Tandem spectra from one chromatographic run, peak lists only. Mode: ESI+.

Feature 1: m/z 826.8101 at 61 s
strong (>30%): 826.8107
medium (5-30%): 824.5801 824.3325 823.9476 821.5607 812.5496 723.4824 679.4625 607.4045 117.0914

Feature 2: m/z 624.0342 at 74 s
strong (>30%): 622.0291
medium (5-30%): 558.0176 540.0066 477.9880 475.9946 455.9915 331.9504
weak (<5%): 415.9770 393.9693 311.9451

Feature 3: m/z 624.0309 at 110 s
strong (>30%): 622.0296
medium (5-30%): 558.0217 540.0059 475.9902 455.9846 415.9648
weak (<5%): 413.9801 393.9655 373.9665 353.9630

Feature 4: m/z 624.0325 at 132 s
strong (>30%): 622.0283
medium (5-30%): 558.0168 540.0048 477.9862 475.9904 455.9883 415.9705 413.9759 393.9684 331.9544

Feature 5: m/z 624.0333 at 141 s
strong (>30%): 622.0287
medium (5-30%): 558.0115 540.0062 477.9877 475.9905 411.9741 393.9741 351.9547 331.9501 248.9746

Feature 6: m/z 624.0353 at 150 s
strong (>30%): 622.0290
medium (5-30%): 540.0081 475.9936 455.9877 351.9598
weak (<5%): 558.0175 413.9789 393.9709 288.9292 204.9725

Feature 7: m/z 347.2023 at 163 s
strong (>30%): 347.2042 185.1148
medium (5-30%): 345.1876 345.1547 197.1143 186.1173

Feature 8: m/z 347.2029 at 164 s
strong (>30%): 347.2039 185.1145
medium (5-30%): 186.1198
weak (<5%): 345.1927 197.1170 159.0788 131.0824 105.0726

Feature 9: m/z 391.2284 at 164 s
strong (>30%): 391.2313
medium (5-30%): 389.2136 330.1759 197.1173 185.1145 179.1085 161.0954 149.0606 149.0219 131.0877

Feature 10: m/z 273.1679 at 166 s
strong (>30%): 197.1156
medium (5-30%): 273.1672 198.1187 180.1096 179.1082 161.0948 135.1189 133.0998 107.1012 107.0836

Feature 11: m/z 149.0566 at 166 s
strong (>30%): 105.0699
medium (5-30%): 106.0732 103.0536 95.0825

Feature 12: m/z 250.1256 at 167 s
strong (>30%): 250.1254
medium (5-30%): 231.1166 194.0891 193.0820 171.0991 152.0506 147.0820 107.0846 103.0566
weak (<5%): 125.0956

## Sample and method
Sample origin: Cyanobacteria
Instrument: maXis
Dataset: Cyanobacteria Plate 32 33 34
